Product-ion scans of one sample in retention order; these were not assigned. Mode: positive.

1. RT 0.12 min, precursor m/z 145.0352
over 33%: [84.960,122.019]
8 to 33%: [102.970,120.981]
up to 8%: [56.965,71.049,85.963,97.008,99.044,121.966]

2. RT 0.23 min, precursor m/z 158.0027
over 33%: [97.008,106.992,125.002,134.972]
8 to 33%: [55.935,75.936,115.964,116.962,128.951,146.961]

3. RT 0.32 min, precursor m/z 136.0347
over 33%: [113.019,122.019]
8 to 33%: [84.960,91.054,97.008,99.003,126.955,136.035]
up to 8%: [53.940,56.965]

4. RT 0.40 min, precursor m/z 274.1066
over 33%: [159.028,232.928,250.938,274.108]
8 to 33%: [72.081,84.960,204.933,215.093]
up to 8%: [167.136,176.939]

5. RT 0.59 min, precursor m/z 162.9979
over 33%: [84.960,116.966,139.982]
8 to 33%: [80.945,102.970,105.033,140.030]
up to 8%: [98.955,120.981,140.982]

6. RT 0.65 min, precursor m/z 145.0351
over 33%: [84.960,122.019]
8 to 33%: [99.044,102.970,120.981]
up to 8%: [56.965,71.049,97.008,100.112,121.966]

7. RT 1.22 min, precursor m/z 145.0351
over 33%: [84.960,122.019]
8 to 33%: [99.044,102.970,120.981]
up to 8%: [56.965,71.049,85.963,97.008,121.966]

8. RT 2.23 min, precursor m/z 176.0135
over 33%: [125.003,128.951,135.945,146.961,153.956]
8 to 33%: [55.935,97.008,106.992,125.961,151.938]

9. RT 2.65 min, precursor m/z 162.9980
over 33%: [116.966,139.982]
8 to 33%: [80.945,84.960,105.034,140.030]
up to 8%: [98.956,102.970,120.981,140.982]

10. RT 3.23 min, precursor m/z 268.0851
over 33%: [227.059,245.069,263.080]
8 to 33%: [189.043]
up to 8%: [171.033,209.048,246.073]

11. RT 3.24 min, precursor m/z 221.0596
over 33%: [175.027,193.038]
8 to 33%: [90.977]
up to 8%: [56.064,56.965,68.045,148.102,157.018,174.984]

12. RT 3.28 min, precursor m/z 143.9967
over 33%: [79.018,84.960,88.023]
8 to 33%: [56.965,70.013,102.970,120.981,122.019]
up to 8%: [97.028,120.024]

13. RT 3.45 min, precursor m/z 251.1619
over 33%: [229.075,247.085,251.162]
up to 8%: [80.948,84.960,95.085,194.829,210.950,212.882,228.914]

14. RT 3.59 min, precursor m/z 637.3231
over 33%: [343.165,344.173]
8 to 33%: [345.177,637.323]
up to 8%: [271.144,469.257,512.239]

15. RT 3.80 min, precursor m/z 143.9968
over 33%: [79.018,84.960,88.023]
8 to 33%: [56.965,70.013,102.970,122.019]
up to 8%: [97.028,120.981,121.966]

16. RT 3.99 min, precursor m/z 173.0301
over 33%: [122.019,150.014]
8 to 33%: [99.003,132.004,148.977,149.940]
up to 8%: [90.903,125.961,130.967,131.930]

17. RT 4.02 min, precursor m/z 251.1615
over 33%: [251.162]
8 to 33%: [80.948,228.963]
up to 8%: [113.979,144.845]

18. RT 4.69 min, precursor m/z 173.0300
over 33%: [122.019,150.014]
8 to 33%: [99.003,132.004,148.977,149.940]
up to 8%: [90.903,125.961,130.967,131.930]

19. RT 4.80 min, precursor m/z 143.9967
over 33%: [79.018,88.023]
8 to 33%: [56.965,70.013,84.960,122.019]
up to 8%: [81.014,97.028,102.970,121.966]

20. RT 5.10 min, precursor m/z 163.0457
over 33%: [84.960,105.033,116.966,139.982,140.030,163.046]
8 to 33%: [80.945,100.024]
up to 8%: [118.035,122.071]

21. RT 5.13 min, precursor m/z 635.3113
over 33%: [349.143,367.154]
8 to 33%: [224.059,350.148,510.227]
up to 8%: [331.132,385.144,456.216,542.920,581.737]

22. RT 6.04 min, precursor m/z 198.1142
over 33%: [74.931,115.964]
8 to 33%: [106.992,125.002,133.967,133.976,149.012,151.979]
up to 8%: [74.096,158.003]

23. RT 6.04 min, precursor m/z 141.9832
over 33%: [79.018,88.023]
8 to 33%: [56.965,70.013]
up to 8%: [97.028,112.087,118.967]

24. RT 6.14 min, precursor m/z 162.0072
over 33%: [84.960,105.033,139.982,140.030]
8 to 33%: [102.970,116.966,120.981,122.166,138.034,151.077]

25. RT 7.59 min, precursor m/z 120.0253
over 33%: [60.045,97.010,102.091,113.964]
8 to 33%: [59.069,59.073,85.007,88.004,98.007]

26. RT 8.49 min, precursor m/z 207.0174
over 33%: [115.964,133.975]
8 to 33%: [184.001]
up to 8%: [84.960,116.973,143.997,148.087,156.991,165.113,165.991]

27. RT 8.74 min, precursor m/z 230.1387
over 33%: [121.973,165.962,230.141]
8 to 33%: [118.949,120.965,136.960,148.087,184.888]
up to 8%: [144.989,189.114]

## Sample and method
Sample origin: Homo sapiens
MS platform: Q Exactive
Run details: method: C18 RP-UHPLC Q Exactive positive; material: feces; dilution factor: DF100; dose: 20 mg feces
Study: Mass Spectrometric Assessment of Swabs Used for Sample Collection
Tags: Swab, metabolomics, GNPS, feces
